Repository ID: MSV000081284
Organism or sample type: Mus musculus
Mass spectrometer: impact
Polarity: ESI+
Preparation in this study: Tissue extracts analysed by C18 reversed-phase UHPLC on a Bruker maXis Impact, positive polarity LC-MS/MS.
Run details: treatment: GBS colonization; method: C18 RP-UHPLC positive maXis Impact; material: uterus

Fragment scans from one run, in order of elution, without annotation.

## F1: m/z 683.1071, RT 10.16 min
184.072 76
283.257 55
284.291 29
297.275 48
309.271 37
311.287 999
312.292 222
317.208 24
398.354 352
399.362 110
400.358 34
416.363 31
551.313 29
607.380 26
679.475 202
680.478 304
680.545 173
681.380 31
681.484 249
681.538 94
683.108 618

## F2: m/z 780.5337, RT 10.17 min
86.094 73
124.997 26
146.979 553
164.990 51
184.070 999
185.073 55
575.489 112
576.491 36
577.505 79
594.447 34
597.470 235
598.477 85
599.486 117
600.492 37
718.434 33
721.461 228
722.462 99
723.473 142
724.476 47
777.505 49
778.513 22
780.532 370

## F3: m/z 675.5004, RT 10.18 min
184.069 165
185.073 18
282.273 131
283.275 25
284.264 17
311.290 38
335.211 81
336.218 20
363.242 56
391.237 50
419.263 22
421.241 16
565.400 18
653.426 21
653.756 16
661.424 22
672.416 22
672.473 113
673.372 18
673.486 250
673.619 15
675.501 999

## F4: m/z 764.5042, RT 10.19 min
120.963 44
146.977 45
164.005 135
184.070 939
185.073 115
239.229 45
313.267 56
354.271 45
385.266 45
603.526 39
621.471 72
623.489 999
624.491 479
625.498 131
709.500 128
710.500 43
760.829 74
761.157 123
761.494 105
761.564 63
761.829 38
762.490 120

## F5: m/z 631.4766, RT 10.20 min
90.975 16
135.113 8
158.961 15
226.947 45
291.187 25
293.205 16
301.208 9
313.267 23
314.267 8
319.218 71
320.224 14
335.249 8
347.214 10
375.239 39
376.242 11
628.458 15
628.727 33
629.070 12
629.457 410
631.475 999

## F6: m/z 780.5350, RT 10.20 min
86.095 53
146.979 498
164.989 43
184.069 999
185.073 48
575.488 94
576.495 35
577.503 70
594.440 42
597.471 196
598.474 73
599.485 113
600.490 40
645.467 32
718.432 28
721.460 196
722.463 97
723.474 124
724.479 55
777.504 57
778.509 22
780.533 355

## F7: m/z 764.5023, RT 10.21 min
120.964 31
146.979 35
164.005 100
184.069 647
185.073 81
239.233 41
313.267 60
354.274 48
563.521 36
621.467 30
623.488 999
624.492 519
625.497 128
626.500 29
631.475 30
709.496 89
723.472 31
760.823 59
761.160 69
761.490 66
761.556 39
762.490 85

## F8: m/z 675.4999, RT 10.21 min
129.984 18
184.070 188
282.275 73
283.275 26
311.282 26
313.267 19
334.202 15
335.212 110
336.224 26
363.241 52
365.204 24
391.236 67
419.266 22
493.233 20
605.362 21
653.437 18
653.765 48
654.087 24
654.458 33
672.474 212
673.483 229
675.500 999

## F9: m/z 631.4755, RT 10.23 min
90.976 6
158.961 12
226.947 32
291.186 25
292.190 8
301.210 9
313.268 36
314.271 12
317.196 8
319.162 5
319.217 70
320.220 13
335.252 10
347.208 10
373.222 5
375.244 65
376.245 23
613.470 7
629.072 15
629.459 275
629.731 5
631.475 999

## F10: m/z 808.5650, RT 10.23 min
86.094 143
146.979 999
164.989 65
184.070 968
185.073 43
207.992 58
465.226 51
601.503 89
603.523 238
604.525 86
623.484 254
624.490 103
625.500 511
626.504 232
627.513 117
747.473 293
748.483 143
749.489 582
750.491 279
751.501 104
806.547 474
808.563 890

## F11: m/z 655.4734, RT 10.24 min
255.228 24
269.242 87
283.257 311
284.263 54
297.271 136
298.275 22
311.288 123
312.292 20
315.186 22
317.201 38
319.218 202
320.217 30
321.234 18
337.270 35
339.275 41
375.241 76
399.246 25
652.539 24
653.322 48
653.426 889
653.759 926
655.475 999

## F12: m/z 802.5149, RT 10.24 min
86.093 46
146.978 334
184.069 999
185.073 51
597.475 57
601.504 46
619.454 209
620.459 110
621.469 37
623.486 85
625.500 43
743.445 189
744.446 75
745.461 45
747.475 95
748.475 31
749.488 43
784.561 43
785.574 26
799.547 79
800.552 117
802.517 251

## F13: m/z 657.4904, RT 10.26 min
269.244 41
270.245 16
283.256 89
284.260 24
297.272 65
298.278 15
301.207 21
311.288 51
312.287 14
319.216 168
320.223 31
337.267 17
339.283 24
375.242 52
653.759 47
654.093 116
654.430 58
654.584 58
654.759 24
655.475 630
655.597 34
657.489 999

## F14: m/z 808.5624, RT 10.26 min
86.094 120
146.979 999
164.988 65
184.070 986
185.074 54
601.507 102
603.520 218
604.523 84
605.530 56
623.485 261
624.486 144
625.500 490
626.503 207
627.514 103
747.474 281
748.478 105
749.488 515
750.494 273
751.499 96
805.528 57
806.547 401
808.561 920

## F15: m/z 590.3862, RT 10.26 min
587.452 41
587.534 464
588.425 23
588.540 251
590.386 999

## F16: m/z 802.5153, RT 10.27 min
86.095 56
146.979 345
164.989 27
184.069 999
185.072 67
597.469 38
601.507 35
619.456 218
620.457 103
621.466 32
623.486 92
624.491 33
625.498 38
743.444 184
744.449 83
745.449 39
747.475 98
748.481 31
784.564 28
799.551 88
800.556 136
802.518 267

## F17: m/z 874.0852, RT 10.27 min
146.978 81
184.069 114
619.455 35
625.502 48
691.509 24
743.448 23
747.467 20
749.490 66
802.519 34
803.523 40
806.550 80
807.556 32
808.467 195
808.565 164
809.473 83
809.569 56
813.492 20
815.493 24
870.602 25
871.597 44
872.537 25
874.085 999

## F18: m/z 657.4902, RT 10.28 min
269.244 32
283.257 94
284.263 13
297.273 55
301.209 15
311.288 33
312.289 12
319.218 191
320.218 34
337.265 19
339.281 23
375.242 92
376.242 13
653.763 35
654.096 75
654.430 61
654.589 34
654.757 19
655.344 13
655.475 684
655.584 29
657.490 999

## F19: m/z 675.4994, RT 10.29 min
184.070 59
282.270 9
311.292 7
335.168 10
335.211 119
336.215 28
341.298 11
391.237 74
392.239 25
535.384 5
561.398 6
653.430 12
653.761 19
654.091 15
671.926 6
672.374 35
672.469 28
673.106 6
673.396 9
673.484 103
675.500 999

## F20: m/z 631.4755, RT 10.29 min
158.961 12
226.948 33
291.184 10
313.267 20
317.203 56
319.218 43
373.227 28
375.241 35
629.460 999
631.474 462

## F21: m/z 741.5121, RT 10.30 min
146.978 53
164.004 48
184.069 215
311.288 45
335.211 173
336.214 53
407.308 35
461.276 78
462.281 35
537.512 37
558.473 35
599.490 95
600.496 38
603.521 131
604.525 35
653.463 48
675.500 66
683.477 82
684.483 38
716.792 40
739.492 107
741.511 999

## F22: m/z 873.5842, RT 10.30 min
86.095 25
146.978 88
184.071 136
619.448 19
625.494 31
743.444 35
747.475 24
749.486 61
750.490 20
802.515 72
803.523 46
806.547 84
807.548 33
808.467 201
808.566 149
809.470 83
809.565 46
813.486 32
869.582 20
870.600 47
871.601 61
873.582 999

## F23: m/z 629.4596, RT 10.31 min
313.267 24
314.270 8
317.201 112
318.204 22
319.213 9
373.227 78
374.230 15
375.241 8
558.472 15
559.477 9
629.460 999

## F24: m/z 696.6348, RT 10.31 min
311.288 999
312.291 206
313.294 19
558.472 12
629.460 11
696.634 290

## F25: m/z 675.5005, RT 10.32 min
184.069 48
282.274 9
311.289 11
333.199 14
335.213 137
336.217 31
341.297 25
342.289 6
389.220 11
391.239 70
392.239 24
535.383 9
561.400 9
575.409 10
653.423 8
653.759 11
672.475 12
672.770 8
673.112 10
673.391 9
673.485 200
675.501 999

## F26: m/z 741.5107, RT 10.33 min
146.980 64
164.005 85
184.070 438
333.198 64
335.212 237
407.309 53
461.276 116
537.513 57
599.488 155
600.488 57
603.519 196
653.466 72
675.504 106
682.467 83
683.480 140
684.487 52
701.448 55
716.795 59
717.466 49
738.478 50
739.495 544
741.512 999

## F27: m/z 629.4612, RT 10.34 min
313.268 34
314.273 7
317.203 164
318.205 36
319.212 7
373.226 97
374.228 22
558.476 22
559.473 8
629.461 999

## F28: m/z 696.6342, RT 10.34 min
311.288 999
312.291 229
313.294 24
558.471 10
629.461 14
696.634 284

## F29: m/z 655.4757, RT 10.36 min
269.243 13
283.258 30
297.273 25
311.286 19
317.203 163
318.206 37
319.217 18
339.284 23
340.287 5
341.202 8
373.226 87
374.230 15
375.235 8
653.455 27
653.760 18
655.476 999

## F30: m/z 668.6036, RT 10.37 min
283.186 10
283.258 994
284.261 185
285.264 20
297.273 14
311.221 16
311.288 999
312.292 217
313.293 20
389.218 10
666.621 17
668.603 495

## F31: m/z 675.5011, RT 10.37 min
184.069 133
265.956 21
283.258 13
311.287 26
312.295 13
333.199 85
334.201 22
335.214 86
341.297 49
361.229 17
389.223 56
391.237 46
397.226 14
672.469 21
672.625 14
672.690 17
672.773 89
673.109 104
673.305 21
673.485 999
673.775 16
675.501 625

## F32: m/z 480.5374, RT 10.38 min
480.538 999

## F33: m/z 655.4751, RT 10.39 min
269.242 10
283.259 26
297.274 12
311.288 18
317.202 186
318.207 37
319.215 15
339.282 35
340.287 6
373.228 104
374.230 23
375.236 5
653.425 10
653.752 9
655.476 999

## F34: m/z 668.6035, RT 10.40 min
226.947 14
283.258 960
284.261 190
285.264 17
297.272 11
311.288 999
312.291 217
313.295 31
333.197 14
389.223 11
666.626 15
668.603 470

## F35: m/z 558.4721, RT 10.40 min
216.920 41
226.941 72
558.473 999

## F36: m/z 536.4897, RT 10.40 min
129.983 94
250.246 125
251.252 78
262.209 73
262.247 999
263.249 279
264.261 90
280.258 152
281.261 56
518.480 56

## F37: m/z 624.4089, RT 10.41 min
226.950 10
283.256 13
313.268 19
317.201 83
373.227 36
393.969 20
413.966 22
415.959 18
455.975 23
475.981 18
477.976 41
539.992 111
540.997 11
558.009 30
558.469 32
621.403 19
622.014 999
624.409 285

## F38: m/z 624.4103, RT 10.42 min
216.919 11
226.946 20
277.211 13
283.260 14
313.269 16
317.202 86
351.951 12
373.227 48
393.966 24
415.969 10
455.974 13
475.986 21
477.976 40
539.989 102
541.001 15
558.005 41
558.471 20
621.409 23
622.015 999
624.408 301

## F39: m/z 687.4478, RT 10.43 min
184.070 302
311.289 144
312.294 162
313.293 74
399.358 69
400.356 41
683.509 35
683.630 47
684.419 37
684.512 217
684.578 591
685.421 240
685.518 183
685.577 271
687.450 999

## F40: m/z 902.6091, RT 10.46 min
99.080 12
146.979 27
184.069 22
226.943 17
286.984 21
389.240 15
738.490 12
768.570 14
796.520 12
832.564 18
833.645 15
834.480 92
834.585 13
835.496 52
836.486 16
841.520 12
898.626 12
899.636 53
900.584 35
900.636 33
902.605 999

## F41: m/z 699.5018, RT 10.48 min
148.994 18
184.070 165
311.288 694
312.294 166
341.301 37
359.213 152
360.218 21
361.229 22
415.238 63
641.402 19
696.500 17
696.572 20
696.636 192
697.489 39
697.638 147
699.503 999

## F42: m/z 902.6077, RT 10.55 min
146.980 38
184.070 263
277.212 43
286.986 46
774.555 50
832.569 43
833.570 36
834.488 133
834.587 46
835.485 94
899.637 87
900.643 81
902.604 999

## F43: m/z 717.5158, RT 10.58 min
95.086 7
133.099 8
184.070 56
239.231 8
277.213 8
321.161 9
335.213 176
336.219 29
383.307 27
384.314 13
397.266 25
461.280 86
462.285 21
577.395 8
577.504 8
617.424 8
629.466 50
630.459 25
631.477 8
714.525 9
715.497 20
717.513 999

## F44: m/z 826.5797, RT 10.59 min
86.096 16
146.979 55
184.070 999
185.074 75
335.219 13
639.482 27
640.483 22
641.494 33
642.509 15
645.474 59
646.475 25
764.477 19
765.486 48
766.493 19
769.461 48
770.465 26
808.569 60
809.572 30
810.579 21
823.547 32
824.560 83
826.574 108

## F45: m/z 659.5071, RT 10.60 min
264.262 50
317.202 25
319.219 111
320.222 23
321.235 72
339.285 35
375.245 41
642.564 22
656.483 147
657.314 22
657.495 999
659.509 746

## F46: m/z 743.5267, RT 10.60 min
146.981 20
184.070 130
265.958 45
317.199 16
335.214 147
336.218 22
409.324 29
461.278 66
489.303 16
599.498 21
603.521 32
605.539 19
655.472 54
656.501 20
670.400 23
683.481 19
721.818 28
722.143 20
740.509 34
741.420 15
741.514 127
743.529 999

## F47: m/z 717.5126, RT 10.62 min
184.071 11
226.948 12
239.235 7
333.198 23
334.198 6
335.214 128
336.216 35
347.285 11
383.307 29
397.268 104
398.269 16
459.266 8
461.281 64
462.283 20
603.402 7
627.444 10
629.460 52
630.466 18
714.590 7
715.425 13
715.497 156
717.513 999

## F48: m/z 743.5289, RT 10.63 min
184.070 136
226.948 32
265.957 40
311.289 31
335.211 141
336.215 37
409.326 31
461.279 83
462.281 22
599.492 39
603.521 34
604.530 21
605.541 25
655.473 61
670.393 81
671.398 26
683.495 24
702.390 32
721.473 28
721.806 42
741.509 97
743.527 999

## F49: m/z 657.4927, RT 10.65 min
255.226 19
269.241 39
283.259 179
284.265 31
297.272 98
298.276 32
311.287 88
319.219 149
320.217 34
321.233 30
337.274 16
339.284 19
370.328 18
375.243 50
376.253 19
398.356 23
654.466 16
654.589 90
655.476 76
655.541 30
655.598 51
657.494 999

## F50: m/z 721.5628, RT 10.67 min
146.980 29
148.994 21
158.962 22
184.071 160
226.946 47
243.933 19
311.289 20
319.217 18
335.214 22
336.220 20
347.286 43
348.289 22
397.267 999
398.270 282
399.266 64
630.466 19
657.496 36
667.401 19
717.514 23
718.513 225
719.518 75
721.563 952

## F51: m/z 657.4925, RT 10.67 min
158.961 16
269.246 42
283.259 122
284.262 39
297.271 80
298.274 27
311.289 90
312.287 24
319.218 189
320.222 30
321.229 38
339.284 39
341.302 22
370.328 16
375.244 41
398.354 32
654.591 112
655.474 47
655.591 91
657.492 999

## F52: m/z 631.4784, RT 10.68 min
90.975 35
158.962 103
226.948 303
319.219 104
320.220 17
375.250 67
376.252 31
628.089 27
628.411 35
628.748 821
628.976 18
629.081 999
629.417 509
629.538 60
629.751 233
631.478 626

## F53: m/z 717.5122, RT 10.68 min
184.071 303
226.951 76
243.937 34
333.198 156
334.212 38
335.216 59
347.285 89
383.306 34
397.267 999
398.270 135
459.263 84
460.275 55
461.278 49
577.504 52
627.451 49
692.124 67
692.455 118
692.794 83
693.128 34
715.497 895
715.627 31
717.512 454

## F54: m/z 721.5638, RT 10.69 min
146.980 31
148.995 31
158.961 21
184.070 240
226.949 56
311.298 19
347.285 86
348.287 24
396.254 23
397.186 22
397.267 999
398.271 299
399.266 57
400.273 22
445.283 24
543.431 23
578.504 16
657.491 22
718.514 46
719.471 16
719.516 35
721.564 802

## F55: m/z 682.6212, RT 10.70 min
184.071 23
226.951 21
297.275 43
309.266 18
311.289 999
312.293 216
313.291 19
398.355 418
399.359 133
400.370 20
611.457 24
612.456 22
679.445 40
679.498 22
680.455 28
682.625 515

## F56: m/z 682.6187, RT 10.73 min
226.948 39
283.262 45
297.274 60
309.276 60
311.289 999
312.259 24
312.294 225
398.357 486
399.355 114
416.364 23
679.458 54
680.595 34
682.619 637

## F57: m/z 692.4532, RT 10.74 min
184.070 12
226.947 15
309.272 13
311.202 11
311.289 999
312.293 105
692.455 121

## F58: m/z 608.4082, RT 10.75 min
129.985 26
158.962 20
226.950 24
265.958 21
283.259 18
326.299 14
354.327 7
605.416 12
608.411 999

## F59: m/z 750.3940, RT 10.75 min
86.092 11
146.980 44
148.996 14
184.070 104
361.268 45
392.288 12
547.460 31
548.472 11
569.445 42
570.450 15
693.346 16
693.437 34
694.436 14
709.232 18
709.367 999
710.370 449
711.366 494
712.371 164
713.376 30
747.483 32
748.476 18
750.387 12

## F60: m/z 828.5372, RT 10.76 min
86.095 60
146.980 547
164.990 42
184.071 999
185.074 79
226.947 62
337.267 31
489.226 45
623.496 125
624.495 53
645.472 705
646.476 260
647.486 85
649.504 45
769.463 504
770.462 215
771.469 60
773.492 38
808.569 53
825.565 245
826.572 172
828.536 708

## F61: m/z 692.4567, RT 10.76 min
184.072 16
226.948 23
309.273 15
311.191 10
311.289 999
312.293 115
692.455 114

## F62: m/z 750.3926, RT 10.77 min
146.979 47
184.071 67
361.270 19
385.269 15
547.458 11
569.444 27
693.339 17
693.431 18
694.432 12
695.334 16
709.367 999
710.371 482
711.217 10
711.368 505
712.369 193
713.370 25
747.481 18
750.389 17

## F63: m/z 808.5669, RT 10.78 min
86.095 39
124.998 19
146.980 280
164.989 31
184.070 999
185.074 41
601.511 30
602.514 20
603.522 63
604.528 26
623.491 68
624.486 40
625.503 143
626.510 52
627.518 34
747.479 68
748.483 37
749.497 150
750.499 80
751.502 46
806.554 158
808.568 274
